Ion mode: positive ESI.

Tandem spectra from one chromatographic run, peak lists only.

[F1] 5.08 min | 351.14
(109.0644,227)
(119.0853,222)
(145.1009,226)
(157.1010,280)
(171.1167,245)
(173.0959,233)
(187.1115,217)
(189.0906,222)
(199.1110,353)
(203.1059,212)
(213.1273,224)
(217.1212,275)
(227.1064,258)
(231.1374,216)
(241.1216,343)
(243.1376,282)
(245.1162,259)
(259.1313,326)
(269.1168,362)
(269.1529,283)
(287.1273,542)
(287.1634,358)
(305.1380,366)
(315.1217,387)
(315.1583,415)
(333.1333,637)
(333.1702,323)
(351.1427,1000)

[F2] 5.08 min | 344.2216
(93.0697,7)
(135.1038,7)
(137.0959,22)
(148.1118,7)
(149.1196,7)
(150.1274,10)
(161.1194,6)
(162.1274,60)
(164.1431,25)
(176.1430,40)
(177.1508,190)
(187.1351,7)
(190.1585,13)
(202.1585,183)
(214.1584,24)
(229.1820,34)
(230.1904,7)
(254.1897,14)
(256.2053,20)
(258.1837,6)
(263.1276,8)
(272.2002,14)
(282.2205,34)
(300.2311,474)
(309.1320,12)
(316.2259,7)
(327.1427,6)
(344.2215,1000)

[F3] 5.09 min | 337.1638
(131.0853,197)
(145.1011,261)
(157.1010,243)
(159.1167,292)
(161.0959,218)
(171.1164,213)
(173.0960,310)
(185.1323,200)
(187.1115,211)
(189.0906,241)
(203.1063,243)
(213.1272,222)
(217.1217,236)
(227.1426,263)
(231.1368,256)
(233.1166,216)
(245.1168,284)
(245.1531,218)
(255.1374,337)
(259.1320,202)
(273.1120,318)
(273.1479,518)
(291.1224,249)
(291.1590,217)
(301.1431,582)
(319.1167,296)
(319.1543,680)
(337.1639,1000)

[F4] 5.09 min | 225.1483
(81.0699,62)
(85.0284,995)
(95.0853,65)
(99.0439,282)
(107.0853,180)
(109.0646,108)
(109.1010,58)
(119.0854,63)
(121.1010,137)
(123.0803,142)
(123.1166,629)
(125.0959,90)
(133.1010,49)
(137.0959,72)
(139.1114,63)
(147.1166,55)
(149.0959,139)
(151.0751,119)
(155.1064,68)
(161.0957,59)
(165.0908,77)
(165.1271,76)
(167.1064,165)
(179.1064,94)
(183.1378,113)
(207.1011,66)
(207.1377,1000)
(225.1478,290)

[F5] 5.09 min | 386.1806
(133.1008,126)
(171.1170,120)
(203.1058,118)
(217.1218,155)
(231.1020,118)
(231.1373,141)
(241.1216,165)
(243.1369,125)
(245.1167,196)
(259.1333,282)
(261.1488,146)
(263.1279,154)
(273.1126,139)
(277.1435,251)
(287.1282,438)
(287.1638,184)
(291.1230,181)
(305.1384,638)
(305.1739,139)
(309.1332,119)
(315.1227,228)
(315.1594,162)
(323.1494,422)
(333.1333,574)
(333.1700,249)
(351.1442,1000)
(351.1815,265)
(369.1535,465)

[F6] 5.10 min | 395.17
(157.1013,294)
(159.0803,255)
(161.0958,294)
(173.0957,254)
(187.1112,305)
(201.0904,279)
(203.1061,285)
(215.1073,308)
(229.1212,275)
(257.1166,304)
(257.1537,287)
(267.1372,310)
(271.1325,430)
(285.1479,480)
(289.1425,300)
(295.1321,338)
(303.1586,254)
(313.1425,581)
(317.1384,291)
(331.1163,340)
(331.1535,789)
(341.1384,335)
(349.1648,336)
(359.1485,678)
(360.1480,271)
(377.1120,268)
(377.1599,1000)
(395.1689,906)

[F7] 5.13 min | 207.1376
(81.0699,42)
(85.0284,1000)
(91.0540,38)
(93.0697,31)
(105.0698,77)
(107.0854,51)
(109.0647,46)
(119.0854,114)
(121.1011,39)
(123.0804,57)
(123.1166,427)
(133.0648,31)
(133.1010,75)
(137.0960,39)
(145.1010,31)
(147.0801,73)
(147.1166,75)
(149.0959,85)
(151.0751,83)
(161.0595,36)
(161.0958,127)
(161.1323,70)
(165.0910,32)
(165.1274,33)
(189.0540,33)
(189.0891,58)
(189.1272,100)
(207.1369,443)

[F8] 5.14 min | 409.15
(81.0336,539)
(95.0490,409)
(127.0388,351)
(139.0300,423)
(153.0544,432)
(161.0961,357)
(173.0957,372)
(175.0074,942)
(187.1113,343)
(225.1280,375)
(239.1435,350)
(255.1377,341)
(257.1162,355)
(285.1472,376)
(299.1269,566)
(299.1632,425)
(317.1387,395)
(327.1216,525)
(327.1580,699)
(345.1328,680)
(345.1697,637)
(355.1533,390)
(363.1402,535)
(373.1231,466)
(373.1657,643)
(391.1297,722)
(391.1806,646)
(409.1456,1000)

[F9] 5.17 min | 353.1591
(95.0490,262)
(109.0648,279)
(119.0855,286)
(133.1010,270)
(145.1008,270)
(157.1011,299)
(159.1167,289)
(161.0957,330)
(171.1164,264)
(173.0955,315)
(187.1117,312)
(201.1272,337)
(203.1065,299)
(215.1069,303)
(229.1222,484)
(243.1377,503)
(247.1317,331)
(261.1478,328)
(271.1322,640)
(275.1276,330)
(289.1068,278)
(289.1427,827)
(299.1268,337)
(307.1535,412)
(317.1377,781)
(335.1490,1000)
(336.1474,342)
(353.1591,805)

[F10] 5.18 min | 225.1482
(81.0699,76)
(83.0856,76)
(85.0283,404)
(95.0854,97)
(99.0439,1000)
(105.0696,83)
(107.0853,392)
(109.0646,306)
(119.0853,117)
(121.1010,192)
(123.0803,272)
(123.1166,354)
(125.0959,125)
(133.1010,89)
(137.0958,114)
(147.1166,113)
(149.0959,202)
(151.0752,102)
(161.0959,121)
(165.0907,98)
(165.1271,176)
(167.1064,399)
(179.1064,218)
(183.1376,394)
(189.1270,100)
(207.1017,151)
(207.1376,544)
(225.1478,338)

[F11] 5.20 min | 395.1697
(107.0853,299)
(109.0647,359)
(121.0645,307)
(145.1008,360)
(157.1011,355)
(159.1168,306)
(171.1165,313)
(173.0960,340)
(187.1116,325)
(213.1267,375)
(229.1221,400)
(243.1374,332)
(253.1225,321)
(257.1159,344)
(267.1374,494)
(271.1324,458)
(285.1479,653)
(295.1316,348)
(299.1266,392)
(303.1534,303)
(313.1424,903)
(317.1385,335)
(331.1534,889)
(341.1377,470)
(349.1648,330)
(359.1487,854)
(377.1591,1000)
(395.1689,998)

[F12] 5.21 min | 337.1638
(107.0854,228)
(119.0854,253)
(145.1009,267)
(157.1008,261)
(159.1168,244)
(171.1165,292)
(173.0955,278)
(175.1112,239)
(185.1317,224)
(187.1113,253)
(203.1056,245)
(213.1272,287)
(217.1221,258)
(227.1428,269)
(231.1011,242)
(231.1374,358)
(245.1165,323)
(245.1530,285)
(255.1371,360)
(259.1328,253)
(273.1119,320)
(273.1478,502)
(291.1217,355)
(291.1585,317)
(301.1423,574)
(319.1175,426)
(319.1539,708)
(337.1639,1000)

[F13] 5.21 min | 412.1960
(157.1011,144)
(225.1276,123)
(229.1223,152)
(243.1385,145)
(267.1385,126)
(271.1319,190)
(275.1274,137)
(285.1477,268)
(289.1425,179)
(299.1265,155)
(303.1217,125)
(303.1582,228)
(313.1062,126)
(313.1425,376)
(317.1375,191)
(331.1166,190)
(331.1530,679)
(335.1488,151)
(341.1381,279)
(349.1267,223)
(349.1644,371)
(359.1104,173)
(359.1485,618)
(377.1203,275)
(377.1588,1000)
(395.1305,197)
(395.1732,551)
(412.1979,331)

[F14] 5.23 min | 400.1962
(119.0854,140)
(179.1664,182)
(231.1378,155)
(241.1214,159)
(245.1167,159)
(255.1378,249)
(259.1327,203)
(273.1119,197)
(273.1478,277)
(283.1323,247)
(287.1270,142)
(291.1222,147)
(291.1584,168)
(301.1425,542)
(305.1375,216)
(319.1168,271)
(319.1534,660)
(323.1489,170)
(329.1376,360)
(337.1269,288)
(337.1641,350)
(347.1111,175)
(347.1484,696)
(347.1853,161)
(365.1213,321)
(365.1593,1000)
(383.1227,187)
(383.1729,376)

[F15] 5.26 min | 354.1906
(173.0958,121)
(175.1114,133)
(179.0336,380)
(187.1115,231)
(189.0905,165)
(191.1062,126)
(215.1063,131)
(217.0857,219)
(231.1379,137)
(233.1169,105)
(235.0961,213)
(255.1374,181)
(259.1323,166)
(273.1116,133)
(273.1475,302)
(275.1635,174)
(277.1428,96)
(283.1325,172)
(290.1427,97)
(291.1219,172)
(291.1581,553)
(301.1424,415)
(319.1167,218)
(319.1533,579)
(336.1452,135)
(337.1268,227)
(337.1633,1000)
(354.1930,172)

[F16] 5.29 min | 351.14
(107.0854,260)
(119.0854,232)
(133.1012,218)
(145.1010,275)
(157.1009,224)
(161.0958,227)
(171.1166,322)
(173.0959,282)
(199.1116,289)
(213.1270,307)
(217.1217,258)
(227.1067,276)
(227.1427,218)
(241.1218,348)
(243.1378,217)
(245.1167,275)
(259.1327,419)
(269.1166,277)
(269.1528,314)
(273.1122,220)
(287.1273,597)
(287.1634,371)
(305.1376,546)
(315.1221,408)
(315.1582,548)
(333.1328,613)
(333.1698,530)
(351.1423,1000)

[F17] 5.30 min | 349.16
(107.0853,41)
(119.0855,40)
(145.1011,44)
(147.0913,279)
(157.1007,47)
(171.1168,49)
(173.0957,41)
(183.1163,49)
(187.1117,44)
(197.1326,46)
(211.1120,45)
(225.1276,51)
(229.1215,53)
(239.1423,51)
(243.1377,74)
(257.1165,55)
(257.1523,51)
(267.1374,54)
(271.1321,47)
(281.1489,1000)
(285.1123,45)
(285.1476,123)
(303.1223,51)
(303.1586,88)
(313.1425,94)
(331.1176,56)
(331.1541,146)
(349.1649,209)

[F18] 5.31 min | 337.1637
(109.0647,240)
(119.0854,245)
(133.1011,239)
(145.1009,305)
(157.1010,319)
(159.1167,269)
(164.0702,291)
(171.1166,233)
(173.0960,275)
(185.1323,247)
(187.1116,234)
(189.0906,231)
(213.1268,334)
(227.1426,260)
(231.1371,351)
(245.1166,254)
(245.1536,243)
(255.1375,434)
(259.1328,316)
(273.1126,293)
(273.1480,578)
(283.1322,234)
(291.1221,297)
(291.1583,356)
(301.1429,556)
(319.1186,357)
(319.1539,690)
(337.1641,1000)

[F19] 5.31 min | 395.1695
(109.0648,371)
(119.0854,370)
(123.0803,331)
(157.1009,340)
(161.0961,303)
(171.1159,297)
(173.0957,351)
(187.1117,327)
(189.0904,369)
(199.1112,300)
(215.1065,333)
(225.1272,306)
(229.1214,341)
(243.1375,416)
(267.1379,441)
(271.1323,448)
(285.1481,565)
(303.1583,418)
(313.1425,863)
(317.1377,386)
(331.1174,301)
(331.1533,989)
(341.1374,346)
(349.1651,396)
(359.1487,843)
(360.1489,310)
(377.1583,843)
(395.1698,1000)

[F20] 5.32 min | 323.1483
(107.0853,264)
(109.0647,222)
(119.0852,265)
(133.1010,260)
(135.0803,246)
(145.1009,287)
(157.1008,242)
(159.1168,291)
(171.1166,262)
(173.0959,259)
(175.1114,255)
(187.1113,235)
(189.1270,274)
(199.1113,280)
(203.1062,335)
(213.1270,251)
(217.1218,433)
(231.1377,461)
(241.1219,323)
(245.1169,248)
(259.1321,696)
(277.1430,495)
(287.1271,626)
(287.1633,328)
(291.1332,226)
(305.1378,803)
(305.1747,388)
(323.1485,1000)

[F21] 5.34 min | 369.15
(107.0853,415)
(109.0645,436)
(123.0803,404)
(133.1009,380)
(135.0803,393)
(157.1007,384)
(159.1165,455)
(173.0958,496)
(175.1115,394)
(187.1115,374)
(189.0904,378)
(217.1220,509)
(231.1381,416)
(241.1222,486)
(243.1378,380)
(245.1165,612)
(259.1324,722)
(287.1270,886)
(287.1635,435)
(291.1221,387)
(305.1376,1000)
(315.1211,420)
(315.1579,392)
(323.1485,492)
(333.1321,750)
(333.1695,395)
(351.1438,864)
(352.1423,444)

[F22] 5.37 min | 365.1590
(107.0854,262)
(109.0647,224)
(119.0854,232)
(135.0802,330)
(145.1010,289)
(157.1008,283)
(159.1166,275)
(161.0958,232)
(171.1165,270)
(173.0957,241)
(199.1115,232)
(203.1062,225)
(213.1270,243)
(227.1429,244)
(241.1218,310)
(245.1165,222)
(255.1377,436)
(257.1528,235)
(259.1325,278)
(273.1478,388)
(283.1324,459)
(287.1275,262)
(301.1430,783)
(319.1538,495)
(329.1379,573)
(329.1747,221)
(347.1492,764)
(365.1583,1000)

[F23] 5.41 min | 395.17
(83.0492,295)
(107.0855,294)
(109.0646,304)
(119.0854,337)
(161.0961,277)
(171.1164,353)
(197.1319,275)
(203.1066,297)
(215.1062,339)
(225.1275,297)
(229.1217,346)
(243.1375,351)
(257.1176,276)
(257.1524,293)
(267.1375,412)
(271.1328,378)
(285.1478,521)
(289.1429,330)
(303.1584,352)
(313.1427,706)
(317.1390,275)
(331.1533,844)
(341.1384,391)
(349.1644,434)
(359.1486,834)
(360.1502,294)
(377.1593,921)
(395.1645,1000)

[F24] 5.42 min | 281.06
(107.0839,17)
(119.0838,15)
(133.1011,21)
(135.0802,16)
(143.0728,116)
(145.1010,17)
(147.0804,15)
(147.1169,17)
(151.0751,19)
(157.1011,16)
(161.0961,22)
(171.1168,16)
(175.0754,15)
(175.1116,29)
(179.0702,32)
(189.1270,23)
(197.0805,28)
(199.1112,18)
(203.1066,28)
(217.1222,53)
(221.1162,20)
(221.9912,1000)
(222.1487,50)
(235.1322,53)
(245.1167,31)
(263.1281,58)
(264.1586,32)
(266.0233,45)

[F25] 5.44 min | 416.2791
(97.0647,14)
(107.0853,20)
(109.1009,21)
(119.0854,17)
(138.1275,52)
(162.1275,37)
(163.1349,15)
(164.1432,17)
(176.1431,23)
(177.1509,48)
(178.1588,34)
(188.1430,37)
(190.1587,186)
(218.1903,24)
(246.2211,16)
(259.1319,19)
(274.2160,207)
(317.1376,19)
(335.1481,28)
(345.1325,14)
(352.2637,15)
(353.1591,15)
(363.1418,24)
(370.2738,17)
(380.2578,46)
(381.1530,41)
(398.2686,357)
(416.2799,1000)

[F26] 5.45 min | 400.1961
(161.0958,149)
(173.0957,165)
(231.1380,159)
(245.1164,152)
(255.1380,189)
(259.1330,233)
(273.1121,147)
(273.1485,331)
(277.1432,185)
(283.1324,168)
(287.1277,218)
(291.1223,186)
(291.1587,214)
(301.1430,600)
(305.1383,217)
(319.1174,217)
(319.1539,717)
(323.1494,170)
(329.1380,375)
(337.1269,252)
(337.1646,417)
(347.1113,156)
(347.1489,869)
(347.1856,196)
(365.1215,260)
(365.1594,1000)
(365.1969,170)
(383.1721,457)

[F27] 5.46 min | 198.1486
(81.0701,8)
(83.0856,15)
(93.0698,7)
(95.0855,9)
(107.0856,8)
(109.1011,43)
(110.0964,56)
(111.1170,7)
(136.0213,7)
(137.0834,10)
(137.0959,22)
(138.0910,29)
(152.1432,199)
(170.1538,27)
(179.9940,10)
(180.1381,635)
(198.1485,1000)

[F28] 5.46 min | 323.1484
(107.0855,228)
(109.0648,256)
(119.0853,237)
(121.0647,358)
(145.1011,243)
(157.1009,296)
(159.1166,279)
(161.0960,232)
(171.1166,307)
(173.0962,246)
(175.1113,253)
(177.0905,215)
(185.1321,273)
(189.1269,243)
(199.1118,219)
(203.1061,258)
(213.1269,246)
(217.1221,444)
(231.1377,460)
(241.1222,279)
(245.1163,275)
(259.1320,600)
(277.1431,484)
(287.1273,482)
(287.1636,288)
(305.1381,683)
(305.1747,331)
(323.1483,1000)

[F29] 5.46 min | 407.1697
(95.0491,210)
(107.0854,218)
(109.0648,229)
(119.0854,205)
(123.0801,187)
(135.0801,203)
(145.1008,175)
(147.0804,179)
(157.1011,217)
(171.1163,191)
(173.0956,193)
(175.1116,176)
(211.1118,177)
(227.1068,190)
(251.1435,185)
(255.1368,242)
(283.1325,189)
(297.1478,397)
(315.1583,270)
(325.1427,361)
(329.1388,173)
(343.1540,526)
(361.1649,315)
(371.1452,371)
(371.1913,305)
(389.1600,538)
(389.2019,391)
(407.1681,1000)

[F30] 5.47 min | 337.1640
(109.0647,238)
(119.0854,266)
(133.1009,252)
(145.1008,261)
(147.0801,243)
(157.1010,276)
(159.1166,238)
(171.1167,326)
(173.0954,231)
(185.1323,261)
(189.0907,246)
(199.1119,269)
(203.1062,260)
(213.1271,354)
(217.1221,264)
(227.1424,264)
(231.1377,383)
(245.1169,292)
(245.1535,288)
(255.1375,429)
(259.1318,304)
(273.1121,259)
(273.1481,657)
(291.1585,354)
(301.1428,601)
(319.1168,260)
(319.1537,902)
(337.1640,1000)

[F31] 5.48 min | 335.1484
(81.0699,209)
(107.0853,203)
(119.0853,205)
(135.0803,191)
(145.1010,227)
(157.1008,231)
(159.1167,192)
(171.1167,197)
(173.0958,213)
(183.1167,215)
(187.1116,215)
(197.1325,190)
(201.1271,214)
(211.1118,220)
(215.1066,189)
(225.1277,234)
(229.1218,321)
(243.1375,347)
(257.1171,210)
(271.1327,497)
(271.1688,215)
(275.1280,194)
(289.1432,428)
(299.1272,342)
(299.1635,230)
(317.1386,654)
(317.1746,305)
(335.1484,1000)

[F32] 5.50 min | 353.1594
(105.0699,294)
(107.0854,385)
(119.0853,371)
(121.1012,290)
(145.1007,332)
(157.1011,348)
(159.1168,359)
(161.0960,297)
(171.1170,330)
(173.0961,351)
(187.1114,403)
(197.1322,295)
(201.1268,329)
(203.1063,329)
(215.1069,335)
(229.1223,484)
(243.1376,606)
(247.1325,437)
(257.1172,303)
(261.1475,350)
(271.1325,693)
(275.1277,366)
(289.1429,906)
(299.1272,341)
(307.1540,470)
(317.1378,911)
(317.1743,323)
(335.1484,1000)

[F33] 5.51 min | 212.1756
(93.0698,12)
(109.1011,15)
(110.0964,20)
(152.1432,431)
(166.1219,11)
(170.1537,1000)
(194.1673,14)
(212.1757,786)

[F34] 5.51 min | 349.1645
(133.1011,192)
(145.1010,204)
(157.1012,278)
(159.1170,195)
(161.0960,192)
(171.1166,235)
(173.0957,220)
(183.1168,261)
(187.1113,209)
(197.1323,216)
(215.1072,220)
(225.1278,263)
(229.1214,245)
(239.1424,245)
(243.1377,313)
(257.1161,250)
(257.1529,285)
(267.1376,316)
(271.1329,207)
(285.1127,219)
(285.1483,608)
(289.1430,201)
(303.1224,236)
(303.1587,437)
(313.1428,418)
(331.1163,292)
(331.1545,720)
(349.1649,1000)

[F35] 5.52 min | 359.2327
(85.0396,75)
(91.0540,55)
(93.0697,69)
(95.0856,61)
(105.0699,80)
(107.0854,149)
(119.0854,54)
(121.1010,70)
(122.0963,136)
(125.0708,51)
(133.1009,182)
(135.0802,167)
(137.0959,52)
(146.0961,84)
(149.0959,263)
(160.1120,72)
(161.0960,192)
(164.1066,172)
(176.1066,129)
(178.1223,94)
(188.1066,51)
(196.1333,99)
(205.1335,658)
(256.2274,49)
(313.1432,59)
(341.1408,64)
(341.1797,51)
(359.2333,1000)

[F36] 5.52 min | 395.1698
(107.0854,298)
(109.0645,279)
(121.1011,263)
(131.0854,257)
(135.0805,278)
(145.1010,305)
(151.0755,252)
(157.1007,350)
(161.0962,279)
(171.1169,260)
(187.1120,290)
(229.1215,353)
(243.1374,357)
(257.1169,334)
(267.1379,331)
(271.1322,417)
(285.1482,440)
(303.1585,287)
(313.1428,642)
(317.1381,308)
(331.1535,864)
(341.1380,365)
(349.1645,452)
(359.1482,710)
(359.1864,268)
(377.1581,917)
(378.1591,264)
(395.1644,1000)

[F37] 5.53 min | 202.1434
(79.0543,69)
(81.0699,32)
(83.0856,107)
(86.0599,13)
(91.0543,10)
(93.0698,46)
(97.1011,343)
(100.0754,12)
(100.1119,15)
(107.0854,262)
(109.1010,22)
(111.0804,23)
(117.0701,11)
(124.1119,89)
(125.0960,501)
(135.0803,242)
(142.1226,133)
(152.1068,98)
(153.0909,208)
(157.1224,20)
(167.1067,14)
(170.1174,1000)
(171.1013,31)
(185.1171,11)
(202.1438,11)

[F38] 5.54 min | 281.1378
(93.0698,87)
(105.0697,89)
(107.0855,98)
(109.0646,88)
(119.0854,106)
(133.1011,105)
(135.0802,86)
(147.1167,107)
(151.0752,317)
(153.0909,97)
(161.0960,88)
(175.1117,155)
(179.0701,780)
(189.0910,91)
(189.1271,116)
(197.0806,706)
(203.1063,138)
(207.0649,211)
(217.1223,223)
(221.1160,99)
(221.9909,99)
(235.1324,281)
(245.1165,134)
(263.1275,457)
(263.1638,303)
(264.2320,130)
(266.0232,307)
(281.1375,1000)

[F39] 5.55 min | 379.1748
(105.0696,173)
(107.0854,179)
(119.0853,237)
(135.0802,173)
(157.1008,210)
(161.0959,215)
(171.1165,185)
(173.0957,218)
(199.1113,181)
(207.1572,357)
(227.1429,183)
(241.1216,207)
(255.1377,267)
(269.1203,172)
(269.1529,271)
(271.1328,172)
(287.1633,210)
(297.1477,367)
(301.1430,220)
(315.1219,262)
(315.1584,470)
(325.1424,214)
(333.1322,189)
(333.1696,270)
(343.1539,414)
(361.1259,210)
(361.1649,611)
(379.1740,1000)

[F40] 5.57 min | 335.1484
(81.0700,233)
(109.0647,152)
(119.0855,217)
(135.0804,149)
(145.1010,169)
(157.1012,218)
(159.1165,160)
(161.0957,143)
(171.1166,206)
(173.0959,199)
(183.1166,153)
(187.1116,187)
(197.1319,147)
(211.1126,150)
(215.1067,186)
(225.1276,201)
(229.1217,253)
(243.1374,341)
(253.1227,179)
(257.1164,181)
(271.1327,480)
(271.1687,179)
(289.1430,507)
(299.1270,245)
(299.1631,206)
(317.1381,602)
(317.1749,262)
(335.1479,1000)

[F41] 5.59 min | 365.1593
(107.0854,260)
(109.0648,250)
(119.0854,242)
(135.0803,368)
(145.1010,224)
(157.1009,236)
(159.1169,262)
(161.0963,231)
(171.1164,220)
(185.1322,213)
(213.1274,302)
(217.1218,236)
(227.1428,273)
(231.1373,239)
(241.1219,274)
(255.1376,426)
(259.1325,275)
(273.1482,372)
(283.1325,444)
(287.1275,251)
(301.1429,652)
(319.1539,492)
(329.1378,572)
(329.1749,328)
(347.1489,722)
(347.1862,307)
(347.2341,275)
(365.1582,1000)

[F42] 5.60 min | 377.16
(93.0698,142)
(95.0489,129)
(107.0853,144)
(109.0646,163)
(119.0855,143)
(135.0801,128)
(145.1008,134)
(159.1165,161)
(171.1167,132)
(173.0959,132)
(183.1168,144)
(225.1271,186)
(229.1214,130)
(253.1217,132)
(257.1533,135)
(267.1375,241)
(269.1535,127)
(271.1326,161)
(285.1482,253)
(295.1326,164)
(313.1428,420)
(313.1789,196)
(331.1538,331)
(341.1381,274)
(341.1749,158)
(359.1487,398)
(359.1871,163)
(377.1584,1000)

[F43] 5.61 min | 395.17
(93.0696,304)
(105.0696,337)
(109.0647,422)
(119.0853,421)
(145.1012,301)
(157.1013,351)
(161.0960,308)
(173.0963,338)
(187.1122,324)
(197.1321,362)
(213.1271,309)
(215.1068,356)
(229.1219,370)
(239.1433,314)
(243.1376,365)
(257.1168,302)
(267.1377,389)
(271.1325,395)
(285.1479,640)
(289.1427,389)
(295.1322,318)
(313.1427,623)
(331.1536,846)
(341.1381,326)
(349.1655,426)
(359.1486,915)
(377.1598,1000)
(395.1642,980)

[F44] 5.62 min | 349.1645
(95.0854,199)
(105.0698,196)
(119.0853,210)
(135.0803,197)
(157.1011,223)
(171.1166,246)
(173.0956,212)
(183.1169,216)
(187.1115,204)
(197.1321,239)
(211.1122,229)
(215.1060,216)
(229.1223,273)
(239.1425,211)
(243.1372,320)
(257.1173,202)
(257.1533,327)
(267.1378,241)
(267.1728,222)
(271.1332,222)
(285.1482,504)
(303.1589,436)
(313.1427,410)
(313.1796,278)
(331.1177,239)
(331.1543,634)
(331.1910,252)
(349.1656,1000)

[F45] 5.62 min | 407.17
(93.0697,213)
(95.0490,222)
(107.0852,227)
(109.0646,233)
(119.0854,212)
(133.1009,193)
(157.1010,235)
(171.1165,198)
(173.0961,253)
(199.1119,213)
(241.1221,206)
(255.1376,202)
(269.1527,200)
(283.1328,224)
(297.1479,342)
(301.1431,212)
(315.1584,290)
(325.1424,331)
(325.1798,222)
(329.1382,220)
(343.1535,470)
(343.1907,240)
(361.1650,340)
(371.1460,415)
(371.1882,295)
(389.1562,579)
(389.1990,295)
(407.1682,1000)

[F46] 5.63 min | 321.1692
(107.0854,201)
(119.0854,199)
(145.1011,284)
(157.1011,274)
(159.0806,228)
(159.1167,249)
(161.0961,201)
(171.1168,253)
(173.0960,269)
(175.1117,308)
(187.1113,267)
(199.1118,204)
(215.1070,253)
(215.1425,239)
(217.1216,225)
(219.1013,313)
(229.1225,344)
(243.1378,259)
(245.1160,299)
(257.1175,277)
(257.1534,442)
(261.1474,309)
(275.1280,286)
(275.1641,369)
(285.1484,434)
(303.1240,332)
(303.1589,818)
(321.1695,1000)

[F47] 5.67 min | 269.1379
(81.0700,272)
(83.0492,323)
(93.0698,265)
(95.0490,283)
(97.0647,843)
(107.0490,336)
(107.0854,233)
(109.0648,363)
(119.0854,246)
(121.0647,292)
(123.0803,563)
(125.0596,503)
(135.0802,209)
(139.0752,272)
(145.1009,259)
(147.0802,216)
(159.1169,247)
(163.1116,249)
(165.0909,622)
(187.1118,266)
(191.1064,413)
(205.1221,567)
(209.1162,225)
(215.1068,262)
(223.1322,601)
(233.1170,590)
(251.1275,1000)
(269.1363,449)

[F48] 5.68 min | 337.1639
(107.0853,241)
(109.0647,300)
(119.0856,257)
(121.0648,310)
(133.1012,245)
(145.1013,289)
(157.1007,252)
(159.1169,300)
(161.0958,278)
(171.1167,277)
(175.1116,254)
(185.1326,232)
(213.1273,327)
(217.1222,232)
(227.1430,283)
(231.1018,232)
(231.1377,407)
(245.1167,236)
(245.1538,283)
(255.1379,375)
(259.1327,277)
(273.1480,557)
(277.1434,271)
(291.1588,362)
(301.1432,542)
(319.1165,260)
(319.1539,939)
(337.1639,1000)

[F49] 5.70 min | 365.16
(95.0855,210)
(107.0854,277)
(109.0646,301)
(119.0857,264)
(135.0803,565)
(157.1012,305)
(171.1167,243)
(173.0957,227)
(185.1322,211)
(213.1275,262)
(227.1429,217)
(241.1229,236)
(255.1376,366)
(259.1320,277)
(273.1479,299)
(283.1326,377)
(283.1687,217)
(301.1429,694)
(301.1788,221)
(317.1979,231)
(319.1536,457)
(326.2036,235)
(329.1377,442)
(329.1752,292)
(347.1489,690)
(347.1855,226)
(356.2158,218)
(365.1577,1000)

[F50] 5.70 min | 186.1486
(79.0543,38)
(81.0700,67)
(83.0856,20)
(84.0807,19)
(86.0600,30)
(91.0541,260)
(93.0698,226)
(95.0491,30)
(95.0854,753)
(98.0602,16)
(100.0756,48)
(107.0853,14)
(108.0805,19)
(109.0647,28)
(109.1011,804)
(111.0803,34)
(112.0755,26)
(112.1120,53)
(117.0697,14)
(119.0854,529)
(124.1122,32)
(130.1590,18)
(134.0962,152)
(136.1120,101)
(137.0959,932)
(154.1225,339)
(169.1222,25)
(186.1487,1000)

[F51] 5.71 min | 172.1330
(81.0699,54)
(83.0856,49)
(85.0648,23)
(91.0541,29)
(93.0698,25)
(95.0854,69)
(109.1011,1000)
(111.0803,39)
(119.0854,78)
(137.0960,61)
(155.1065,142)
(172.1331,22)
